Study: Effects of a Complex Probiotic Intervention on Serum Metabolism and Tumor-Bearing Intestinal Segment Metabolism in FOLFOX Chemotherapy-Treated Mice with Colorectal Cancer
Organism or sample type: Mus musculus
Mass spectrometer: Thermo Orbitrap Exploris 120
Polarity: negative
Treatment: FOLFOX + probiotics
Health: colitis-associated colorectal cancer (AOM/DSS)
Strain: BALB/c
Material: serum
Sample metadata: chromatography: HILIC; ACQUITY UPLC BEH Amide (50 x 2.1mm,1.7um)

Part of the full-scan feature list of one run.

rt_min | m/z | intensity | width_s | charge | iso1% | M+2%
1.44 | 890.505 | 2.2e5 | 15 | 2 | 85 | -
1.44 | 1010.760 | 1.9e5 | 29 | - | - | -
1.44 | 941.012 | 1.7e5 | 5 | - | - | -
1.44 | 892.503 | 1.7e5 | 11 | - | - | -
1.44 | 124.997 | 1.6e5 | 14 | - | - | -
1.44 | 677.663 | 1.6e5 | 18 | - | - | -
1.44 | 1185.018 | 1.5e5 | 10 | 2 | 91 | -
1.44 | 866.598 | 1.5e5 | 14 | - | - | -
1.44 | 947.338 | 1.3e5 | 8 | - | - | -
1.44 | 765.336 | 1.3e5 | 16 | - | - | -
1.44 | 606.992 | 1.2e5 | 7 | - | - | -
1.44 | 732.496 | 1.2e5 | 5 | - | - | -
1.46 | 837.565 | 9.3e5 | 14 | 1 | 52 | -
1.46 | 945.007 | 8.4e5 | 19 | 2 | 93 | -
1.46 | 1053.342 | 4.7e5 | 30 | 1 | 28 | -
1.46 | 1079.012 | 3.0e5 | 13 | - | - | -
1.46 | 875.334 | 2.8e5 | 26 | - | - | -
1.46 | 944.674 | 2.2e5 | 26 | - | - | -
1.46 | 835.008 | 2.1e5 | 30 | - | - | -
1.46 | 1104.516 | 2.0e5 | 26 | 1 | 90 | -
1.46 | 1056.005 | 2.0e5 | 18 | - | - | -
1.46 | 1160.015 | 1.5e5 | 16 | - | - | -
1.46 | 93.287 | 1.3e5 | 11 | - | - | -
1.46 | 464.984 | 1.3e5 | 9 | - | - | -
1.46 | 902.557 | 1.2e5 | 7 | - | - | -
1.46 | 876.666 | 1.2e5 | 8 | - | - | -
1.46 | 588.658 | 1.1e5 | 5 | - | - | -
1.47 | 1051.012 | 4.4e5 | 25 | - | - | -
1.47 | 1014.680 | 4.4e5 | 20 | - | - | -
1.47 | 93.511 | 3.5e5 | 17 | - | - | -
1.47 | 1077.514 | 2.6e5 | 14 | - | - | -
1.47 | 813.565 | 2.4e5 | 16 | - | - | -
1.47 | 905.753 | 2.0e5 | 23 | - | - | -
1.47 | 1144.767 | 1.8e5 | 12 | - | - | -
1.47 | 494.279 | 1.5e5 | 9 | - | - | -
1.47 | 897.538 | 1.4e5 | 9 | - | - | -
1.48 | 1050.680 | 5.4e5 | 30 | 1 | 32 | -
1.48 | 978.679 | 4.1e5 | 22 | - | - | -
1.48 | 926.341 | 2.5e5 | 31 | - | - | -
1.48 | 931.616 | 1.4e5 | 7 | - | - | -
1.48 | 587.992 | 1.2e5 | 13 | - | - | -
1.48 | 781.005 | 1.1e5 | 11 | - | - | -
1.49 | 93.622 | 1.8e5 | 17 | - | - | -
1.49 | 1050.347 | 1.7e5 | 26 | - | - | -
1.49 | 1159.016 | 1.6e5 | 26 | - | - | -
1.50 | 351.056 | 7.8e5 | 4 | - | - | -
1.50 | 353.052 | 3.6e5 | 3 | - | - | -
1.50 | 220.031 | 3.0e5 | 7 | - | - | -
1.50 | 283.034 | 2.3e5 | 5 | - | - | -
1.50 | 1077.015 | 2.3e5 | 30 | - | - | -
1.50 | 981.672 | 1.9e5 | 21 | - | - | -
1.50 | 1015.009 | 1.7e5 | 23 | - | - | -
1.50 | 1091.764 | 1.3e5 | 16 | 2 | 117 | -
1.50 | 950.572 | 1.3e5 | 3 | - | - | -
1.50 | 367.053 | 1.3e5 | 5 | - | - | -
1.50 | 331.077 | 9.5e4 | 3 | - | - | -
1.51 | 999.638 | 6.5e5 | 5 | 1 | 68 | 49
1.51 | 194.009 | 2.9e5 | 5 | - | - | -
1.51 | 931.007 | 2.4e5 | 30 | - | - | -
1.51 | 1011.261 | 2.3e5 | 28 | - | - | -
1.51 | 1013.259 | 2.2e5 | 21 | - | - | -
1.51 | 1065.761 | 2.0e5 | 19 | - | - | -
1.51 | 1005.682 | 2.0e5 | 6 | 1 | 61 | -
1.51 | 923.610 | 2.0e5 | 4 | - | - | -
1.51 | 592.346 | 1.8e5 | 4 | - | - | -
1.51 | 1170.769 | 1.7e5 | 24 | - | - | -
1.51 | 500.320 | 1.6e5 | 15 | - | - | -
1.51 | 1173.765 | 1.6e5 | 22 | 2 | 87 | -
1.51 | 865.641 | 1.5e5 | 7 | - | - | -
1.51 | 71.025 | 1.4e5 | 3 | - | - | -
1.51 | 890.007 | 1.4e5 | 8 | - | - | -
1.51 | 952.582 | 1.4e5 | 3 | - | - | -
1.51 | 1092.015 | 1.2e5 | 6 | - | - | -
1.52 | 519.244 | 6.5e5 | 5 | 1 | 30 | -
1.52 | 897.592 | 3.6e5 | 5 | 1 | 42 | -
1.52 | 1078.013 | 3.1e5 | 20 | - | - | -
1.52 | 997.623 | 2.5e5 | 5 | 1 | 55 | -
1.52 | 870.676 | 2.5e5 | 18 | - | - | -
1.52 | 1037.008 | 1.6e5 | 26 | - | - | -
1.53 | 980.675 | 5.5e5 | 30 | - | - | -
1.53 | 876.001 | 2.2e5 | 18 | - | - | -
1.53 | 1064.763 | 1.9e5 | 19 | 2 | 111 | -
1.53 | 929.005 | 1.9e5 | 30 | 1 | 86 | -
1.53 | 1157.519 | 1.8e5 | 10 | - | - | -
1.53 | 834.630 | 1.5e5 | 9 | - | - | -
1.53 | 236.104 | 1.2e5 | 11 | - | - | -
1.54 | 784.001 | 2.8e5 | 30 | - | - | -
1.54 | 1031.680 | 2.5e5 | 30 | - | - | -
1.54 | 943.343 | 2.2e5 | 29 | - | - | -
1.54 | 1080.510 | 1.7e5 | 21 | - | - | -
1.54 | 1067.259 | 1.3e5 | 9 | - | - | -
1.54 | 814.569 | 1.3e5 | 12 | - | - | -
1.54 | 764.669 | 1.2e5 | 5 | - | - | -
1.54 | 1049.682 | 1.0e5 | 10 | - | - | -
1.54 | 605.660 | 1.0e5 | 3 | - | - | -
1.55 | 874.668 | 3.2e5 | 19 | - | - | -
1.55 | 731.497 | 2.8e5 | 26 | - | - | -
1.55 | 1013.346 | 2.7e5 | 30 | - | - | -
1.55 | 164.057 | 2.5e5 | 7 | - | - | -
1.55 | 470.279 | 2.5e5 | 11 | - | - | -
1.55 | 919.005 | 2.4e5 | 30 | - | - | -
1.55 | 835.507 | 2.0e5 | 4 | - | - | -
1.55 | 1171.268 | 2.0e5 | 18 | - | - | -
1.55 | 984.005 | 1.8e5 | 9 | - | - | -
1.55 | 1009.761 | 1.6e5 | 28 | - | - | -
1.55 | 942.677 | 1.6e5 | 31 | - | - | -
1.55 | 976.682 | 1.4e5 | 24 | - | - | -
1.55 | 930.512 | 1.3e5 | 9 | - | - | -
1.55 | 924.345 | 1.3e5 | 7 | - | - | -
1.55 | 1090.264 | 1.3e5 | 5 | - | - | -
1.57 | 1053.008 | 3.3e5 | 30 | - | - | -
1.57 | 1034.343 | 3.1e5 | 10 | - | - | -
1.57 | 1158.017 | 2.2e5 | 26 | - | - | -
1.57 | 131.071 | 1.9e5 | 17 | - | - | -
1.57 | 472.276 | 1.6e5 | 9 | - | - | -
1.57 | 434.302 | 1.6e5 | 8 | - | - | -
1.57 | 305.053 | 1.5e5 | 8 | - | - | -
1.57 | 1012.013 | 1.5e5 | 9 | - | - | -
1.57 | 979.674 | 1.5e5 | 4 | - | - | -
1.57 | 942.759 | 1.5e5 | 12 | - | - | -
1.57 | 497.657 | 1.4e5 | 6 | - | - | -
1.57 | 823.623 | 1.1e5 | 7 | - | - | -
1.57 | 941.012 | 1.0e5 | 7 | 2 | 174 | -
1.58 | 1032.347 | 3.4e5 | 9 | - | - | -
1.58 | 498.323 | 2.2e5 | 11 | - | - | -
1.58 | 1103.517 | 2.0e5 | 7 | - | - | -
1.58 | 835.631 | 1.8e5 | 10 | - | - | -
1.58 | 1017.007 | 1.4e5 | 9 | - | - | -
1.58 | 94.183 | 1.1e5 | 6 | - | - | -
1.58 | 101.024 | 1.1e5 | 3 | - | - | -
1.59 | 815.580 | 4.8e5 | 10 | - | - | -
1.59 | 838.502 | 3.7e5 | 11 | - | - | -
1.59 | 197.021 | 2.8e5 | 40 | - | - | -
1.59 | 1010.261 | 2.2e5 | 9 | - | - | -
1.59 | 920.004 | 1.9e5 | 7 | - | - | -
1.59 | 1019.338 | 1.9e5 | 26 | - | - | -
1.59 | 1106.514 | 1.8e5 | 8 | - | - | -
1.59 | 892.503 | 1.4e5 | 8 | 2 | 86 | -
1.59 | 1184.521 | 1.2e5 | 10 | - | - | -
1.59 | 1145.764 | 1.2e5 | 6 | - | - | -
1.59 | 905.596 | 1.2e5 | 3 | - | - | -
1.59 | 356.981 | 1.1e5 | 9 | - | - | -
1.59 | 93.959 | 9.1e4 | 5 | - | - | -
1.60 | 819.612 | 1.0e6 | 11 | 1 | 48 | 47
1.60 | 942.510 | 4.3e5 | 27 | - | - | -
1.60 | 943.758 | 2.8e5 | 11 | - | - | -
1.60 | 1186.017 | 1.6e5 | 6 | - | - | -
1.60 | 623.992 | 1.3e5 | 7 | - | - | -
1.60 | 137.024 | 1.0e5 | 6 | - | - | -
1.60 | 1049.517 | 9.3e4 | 5 | - | - | -
1.61 | 931.756 | 2.8e5 | 24 | - | - | -
1.61 | 1012.759 | 1.9e5 | 29 | - | - | -
1.61 | 925.009 | 1.5e5 | 7 | - | - | -
1.61 | 902.759 | 1.4e5 | 7 | - | - | -
1.61 | 933.753 | 1.4e5 | 11 | - | - | -
1.61 | 690.558 | 1.1e5 | 7 | - | - | -
1.62 | 1033.012 | 3.6e5 | 30 | - | - | -
1.62 | 1033.678 | 3.1e5 | 9 | - | - | -
1.62 | 1105.014 | 2.9e5 | 26 | - | - | -
1.62 | 918.007 | 2.7e5 | 11 | - | - | -
1.62 | 930.259 | 2.5e5 | 30 | - | - | -
1.62 | 729.001 | 1.7e5 | 9 | 2 | 83 | -
1.62 | 640.995 | 1.5e5 | 6 | - | - | -
1.62 | 799.506 | 1.4e5 | 7 | - | - | -
1.62 | 517.987 | 1.3e5 | 7 | - | - | -
1.62 | 659.994 | 1.3e5 | 6 | - | - | -
1.62 | 890.006 | 1.2e5 | 4 | - | - | -
1.62 | 642.425 | 1.1e5 | 5 | - | - | -
1.62 | 339.209 | 9.6e4 | 3 | - | - | -
1.63 | 817.596 | 9.9e5 | 13 | - | - | -
1.63 | 944.507 | 8.0e5 | 29 | - | - | -
1.63 | 837.004 | 5.3e5 | 30 | - | - | -
1.63 | 982.006 | 3.9e5 | 31 | - | - | -
1.63 | 692.667 | 1.9e5 | 7 | - | - | -
1.63 | 788.553 | 1.2e5 | 5 | - | - | -
1.63 | 1018.342 | 1.2e5 | 5 | - | - | -
1.63 | 838.748 | 1.1e5 | 5 | - | - | -
1.63 | 211.000 | 1.0e5 | 5 | - | - | -
1.64 | 947.003 | 4.7e5 | 11 | - | - | -
1.64 | 948.503 | 1.4e5 | 6 | - | - | -
1.65 | 81.948 | 1.1e6 | 3 | - | - | -
1.65 | 309.206 | 5.9e5 | 6 | - | - | -
1.65 | 729.999 | 2.7e5 | 9 | 2 | 115 | -
1.65 | 784.501 | 2.6e5 | 9 | - | - | -
1.65 | 711.518 | 2.3e5 | 7 | - | - | -
1.65 | 942.260 | 1.5e5 | 7 | - | - | -
1.65 | 1143.766 | 1.4e5 | 5 | 1 | 108 | -
1.65 | 782.504 | 1.2e5 | 5 | - | - | -
1.65 | 106.922 | 1.1e5 | 6 | - | - | -
1.66 | 1018.007 | 3.6e5 | 31 | - | - | -
1.66 | 874.003 | 3.4e5 | 31 | - | - | -
1.66 | 932.755 | 3.3e5 | 8 | - | - | -
1.66 | 1054.675 | 2.5e5 | 31 | - | - | -
1.66 | 919.503 | 2.1e5 | 23 | - | - | -
1.66 | 1036.340 | 2.0e5 | 29 | - | - | -
1.66 | 1050.514 | 1.8e5 | 25 | - | - | -
1.66 | 1076.516 | 1.8e5 | 29 | - | - | -
1.66 | 929.759 | 1.8e5 | 28 | - | - | -
1.66 | 552.657 | 1.5e5 | 7 | - | - | -
1.66 | 981.008 | 1.4e5 | 5 | - | - | -
1.68 | 1052.011 | 8.9e5 | 31 | - | - | -
1.68 | 946.005 | 8.4e5 | 29 | 2 | 61 | -
1.68 | 1054.008 | 5.4e5 | 31 | - | - | -
1.68 | 785.000 | 4.2e5 | 31 | - | - | -
1.68 | 945.340 | 2.5e5 | 30 | - | - | -
1.68 | 1064.265 | 2.1e5 | 24 | - | - | -
1.68 | 891.505 | 1.9e5 | 25 | - | - | -
1.68 | 1066.261 | 1.8e5 | 10 | - | - | -
1.69 | 117.055 | 1.8e6 | 3 | - | - | -
1.69 | 172.097 | 1.7e6 | 3 | - | - | -
1.69 | 79.957 | 4.3e5 | 2 | - | - | -
1.69 | 945.755 | 2.9e5 | 12 | - | - | -
1.69 | 802.001 | 2.7e5 | 30 | - | - | -
1.69 | 142.050 | 2.4e5 | 19 | - | - | -
1.70 | 128.035 | 2.1e6 | 14 | 1 | 15 | -
1.70 | 228.042 | 2.0e6 | 3 | - | - | -
1.70 | 514.282 | 2.0e6 | 3 | 1 | 20 | -
1.70 | 71.013 | 1.8e6 | 3 | - | - | -
1.70 | 341.195 | 1.8e6 | 3 | - | - | -
1.70 | 443.255 | 1.6e6 | 8 | 1 | 23 | -
1.70 | 789.565 | 1.6e6 | 3 | - | - | -
1.70 | 332.075 | 1.2e6 | 3 | - | - | -
1.70 | 99.008 | 1.2e6 | 12 | - | - | -
1.70 | 854.564 | 7.8e5 | 3 | - | - | -
1.70 | 137.986 | 6.7e5 | 3 | - | - | -
1.70 | 74.024 | 6.5e5 | 3 | - | - | -
1.70 | 715.572 | 6.1e5 | 5 | - | - | -
1.70 | 818.595 | 5.8e5 | 5 | - | - | -
1.70 | 779.576 | 5.6e5 | 3 | - | - | -
1.70 | 577.372 | 4.9e5 | 3 | - | - | -
1.70 | 147.065 | 4.1e5 | 5 | - | - | -
1.70 | 135.894 | 3.6e5 | 5 | - | - | -
1.70 | 375.180 | 3.5e5 | 3 | - | - | -
1.70 | 116.035 | 3.3e5 | 13 | - | - | -
1.70 | 145.050 | 3.1e5 | 7 | - | - | -
1.70 | 787.549 | 3.1e5 | 11 | - | - | -
1.70 | 713.559 | 2.9e5 | 7 | - | - | -
1.70 | 713.515 | 2.8e5 | 7 | - | - | -
1.70 | 317.224 | 2.7e5 | 25 | - | - | -
1.70 | 315.208 | 2.6e5 | 22 | - | - | -
1.70 | 291.208 | 2.2e5 | 10 | - | - | -
1.71 | 208.027 | 2.1e6 | 20 | - | - | -
1.71 | 250.107 | 1.8e6 | 3 | - | - | -
1.71 | 790.567 | 1.7e6 | 3 | - | - | -
1.71 | 81.724 | 1.6e6 | 5 | - | - | -
1.71 | 82.282 | 1.5e6 | 5 | - | - | -
1.71 | 191.019 | 1.5e6 | 5 | - | - | -
1.71 | 129.019 | 1.2e6 | 11 | - | - | -
1.71 | 122.975 | 1.1e6 | 12 | - | - | -
1.71 | 919.591 | 1.0e6 | 2 | - | - | -
1.71 | 685.524 | 9.8e5 | 6 | - | - | -
1.71 | 394.102 | 9.4e5 | 3 | - | - | -
1.71 | 99.045 | 8.9e5 | 3 | - | - | -
1.71 | 617.269 | 8.5e5 | 9 | 1 | 41 | -
1.71 | 749.533 | 8.5e5 | 3 | - | - | -
1.71 | 296.099 | 7.9e5 | 4 | - | - | -
1.71 | 136.891 | 7.8e5 | 9 | - | - | -
1.71 | 85.063 | 6.9e5 | 3 | - | - | -
1.71 | 84.839 | 6.2e5 | 3 | - | - | -
1.71 | 777.568 | 5.7e5 | 9 | 1 | 57 | -
1.71 | 119.034 | 5.5e5 | 4 | - | - | -
1.71 | 961.552 | 5.3e5 | 3 | - | - | -
1.71 | 833.632 | 4.9e5 | 6 | - | - | -
1.71 | 165.018 | 4.7e5 | 5 | - | - | -
1.71 | 809.450 | 4.7e5 | 3 | - | - | -
1.71 | 884.533 | 4.5e5 | 3 | - | - | -
1.71 | 839.501 | 4.4e5 | 10 | - | - | -
1.71 | 184.385 | 4.1e5 | 4 | - | - | -
1.71 | 245.011 | 3.9e5 | 3 | - | - | -
1.71 | 217.028 | 3.7e5 | 7 | - | - | -
1.71 | 85.029 | 3.7e5 | 9 | - | - | -
1.71 | 924.597 | 3.6e5 | 5 | - | - | -
1.71 | 823.516 | 3.3e5 | 7 | - | - | -
1.71 | 119.975 | 3.2e5 | 7 | - | - | -
1.71 | 161.008 | 2.5e5 | 5 | - | - | -
1.71 | 538.291 | 2.5e5 | 3 | - | - | -
1.71 | 520.374 | 2.4e5 | 4 | - | - | -
1.72 | 883.615 | 1.5e6 | 2 | - | - | -
1.72 | 243.170 | 9.9e5 | 3 | - | - | -
1.72 | 185.021 | 8.1e5 | 11 | - | - | -
1.72 | 84.950 | 7.7e5 | 6 | - | - | -
1.72 | 170.081 | 6.2e5 | 4 | - | - | -
1.72 | 299.185 | 5.2e5 | 7 | - | - | -
1.72 | 793.477 | 4.8e5 | 5 | - | - | -
1.72 | 82.172 | 4.8e5 | 7 | - | - | -
1.72 | 80.391 | 4.0e5 | 6 | - | - | -
1.72 | 369.081 | 3.9e5 | 3 | - | - | -
1.72 | 660.257 | 3.8e5 | 5 | - | - | -
1.72 | 822.509 | 3.8e5 | 7 | 1 | 71 | -
1.72 | 838.483 | 3.7e5 | 3 | - | - | -
1.72 | 228.027 | 3.4e5 | 14 | - | - | -
1.72 | 145.013 | 3.4e5 | 19 | - | - | -
1.72 | 82.393 | 2.9e5 | 4 | - | - | -
1.72 | 329.151 | 2.4e5 | 10 | - | - | -
1.72 | 198.016 | 2.1e5 | 7 | - | - | -
1.73 | 787.594 | 2.2e6 | 3 | 1 | 47 | -
1.73 | 469.098 | 1.3e6 | 7 | - | - | -
1.73 | 244.081 | 1.0e6 | 14 | - | - | -
1.73 | 154.947 | 9.2e5 | 17 | - | - | -
1.73 | 248.092 | 8.9e5 | 12 | - | - | -
1.73 | 383.142 | 8.0e5 | 3 | - | - | -
1.73 | 75.008 | 6.4e5 | 14 | - | - | -
1.73 | 431.096 | 4.8e5 | 3 | - | - | -
1.73 | 275.102 | 4.7e5 | 3 | - | - | -
1.73 | 215.001 | 4.7e5 | 11 | - | - | -
1.73 | 819.491 | 3.0e5 | 5 | - | - | -
1.73 | 105.019 | 2.5e5 | 14 | - | - | -
1.73 | 127.947 | 2.4e5 | 15 | - | - | -
1.73 | 259.021 | 2.2e5 | 4 | - | - | -
1.74 | 87.045 | 1.3e6 | 7 | - | - | -
1.74 | 131.034 | 1.1e6 | 11 | - | - | -
1.74 | 803.586 | 1.0e6 | 6 | 1 | 51 | -
1.74 | 223.074 | 9.4e5 | 3 | - | - | -
1.74 | 335.100 | 7.3e5 | 5 | - | - | -
1.74 | 819.537 | 6.9e5 | 5 | - | - | -
1.74 | 228.008 | 6.8e5 | 11 | - | - | -
1.74 | 163.060 | 6.5e5 | 6 | - | - | -
1.74 | 408.164 | 4.9e5 | 4 | - | - | -
1.74 | 223.995 | 3.8e5 | 9 | - | - | -
1.74 | 89.512 | 3.0e5 | 3 | - | - | -
1.74 | 115.003 | 3.0e5 | 5 | - | - | -
1.74 | 187.018 | 2.9e5 | 15 | - | - | -
1.74 | 468.102 | 2.8e5 | 5 | - | - | -
1.74 | 337.097 | 2.7e5 | 4 | - | - | -
1.74 | 786.578 | 2.6e5 | 3 | - | - | -
1.74 | 773.575 | 2.0e5 | 3 | - | - | -
1.74 | 255.223 | 1.8e5 | 3 | - | - | -
1.75 | 882.594 | 1.0e6 | 3 | - | - | -
1.75 | 282.251 | 8.9e5 | 84 | 1 | 22 | -
1.75 | 112.985 | 8.2e5 | 21 | - | - | -
1.75 | 775.592 | 6.3e5 | 5 | 1 | 65 | -
1.75 | 923.591 | 5.7e5 | 5 | - | - | -
1.75 | 129.055 | 5.0e5 | 19 | - | - | -
1.75 | 673.523 | 4.4e5 | 6 | - | - | -
1.75 | 859.601 | 4.3e5 | 4 | - | - | -
1.75 | 532.319 | 3.5e5 | 4 | - | - | -
1.75 | 835.511 | 3.2e5 | 4 | - | - | -
1.75 | 821.537 | 2.9e5 | 3 | - | - | -
1.75 | 817.574 | 2.6e5 | 9 | - | - | -
1.75 | 102.019 | 2.3e5 | 11 | - | - | -
1.75 | 334.160 | 2.3e5 | 5 | - | - | -
1.75 | 221.153 | 1.8e5 | 5 | - | - | -
1.75 | 121.029 | 1.7e5 | 6 | - | - | -
1.76 | 182.075 | 1.3e6 | 3 | - | - | -
1.76 | 219.058 | 8.2e5 | 3 | - | - | -
1.76 | 819.624 | 7.8e5 | 3 | - | - | -
1.76 | 84.396 | 7.0e5 | 5 | - | - | -
1.76 | 139.092 | 6.1e5 | 3 | - | - | -
1.76 | 73.029 | 5.4e5 | 19 | - | - | -
1.76 | 84.843 | 4.7e5 | 5 | - | - | -
1.76 | 256.012 | 3.6e5 | 5 | - | - | -
1.76 | 750.413 | 3.5e5 | 3 | - | - | -
1.76 | 238.001 | 2.5e5 | 3 | - | - | -
1.76 | 227.200 | 2.2e5 | 11 | - | - | -
1.76 | 864.573 | 1.7e5 | 11 | - | - | -
1.76 | 279.222 | 1.6e5 | 4 | - | - | -
1.78 | 176.038 | 2.0e6 | 3 | - | - | -
1.78 | 317.159 | 1.8e6 | 3 | - | - | -
1.78 | 750.537 | 1.1e6 | 7 | - | - | -
1.78 | 843.579 | 8.8e5 | 5 | - | - | -
1.78 | 670.369 | 7.9e5 | 6 | - | - | -
1.78 | 706.443 | 7.0e5 | 3 | - | - | -
1.78 | 640.411 | 5.3e5 | 5 | - | - | -
1.78 | 130.087 | 4.1e5 | 5 | - | - | -
1.78 | 744.561 | 4.0e5 | 4 | - | - | -
1.78 | 189.058 | 3.5e5 | 3 | - | - | -
1.78 | 83.063 | 3.2e5 | 5 | - | - | -
1.78 | 874.663 | 3.2e5 | 3 | - | - | -
1.78 | 690.323 | 1.5e5 | 8 | - | - | -
1.79 | 531.315 | 1.4e6 | 4 | - | - | -
1.79 | 193.061 | 8.6e5 | 3 | - | - | -
1.79 | 646.369 | 3.4e5 | 5 | - | - | -
1.79 | 518.359 | 3.1e5 | 6 | - | - | -
1.79 | 872.691 | 3.1e5 | 10 | - | - | -
1.79 | 393.262 | 2.4e5 | 3 | - | - | -
1.79 | 574.344 | 2.1e5 | 5 | - | - | -
1.79 | 607.378 | 1.8e5 | 4 | - | - | -
1.80 | 492.344 | 2.1e6 | 6 | 1 | 24 | -
1.80 | 616.468 | 2.0e6 | 3 | 1 | 38 | -
1.80 | 642.425 | 1.4e6 | 7 | 1 | 33 | 37
1.80 | 256.235 | 1.4e6 | 84 | - | - | -
1.80 | 1101.657 | 5.0e5 | 3 | - | - | -
1.80 | 314.017 | 3.3e5 | 3 | - | - | -
1.80 | 298.183 | 3.3e5 | 5 | - | - | -
1.80 | 185.042 | 2.8e5 | 10 | - | - | -
1.80 | 669.445 | 2.5e5 | 7 | - | - | -
1.80 | 1103.660 | 2.4e5 | 3 | - | - | -
1.81 | 529.299 | 2.2e6 | 4 | - | - | -
1.81 | 666.468 | 2.0e6 | 5 | 1 | 38 | -
1.81 | 437.265 | 1.9e6 | 3 | 1 | 26 | -
1.81 | 94.980 | 1.3e6 | 5 | - | - | -
1.81 | 115.039 | 1.0e6 | 7 | - | - | -
1.81 | 280.235 | 8.8e5 | 84 | - | - | -
1.81 | 616.290 | 7.4e5 | 5 | - | - | -
1.81 | 435.250 | 6.7e5 | 4 | - | - | -
1.81 | 193.049 | 6.0e5 | 4 | - | - | -
1.81 | 262.092 | 5.9e5 | 19 | - | - | -
1.81 | 146.965 | 5.1e5 | 6 | - | - | -
1.81 | 634.261 | 4.0e5 | 4 | - | - | -
1.81 | 158.060 | 3.4e5 | 17 | - | - | -
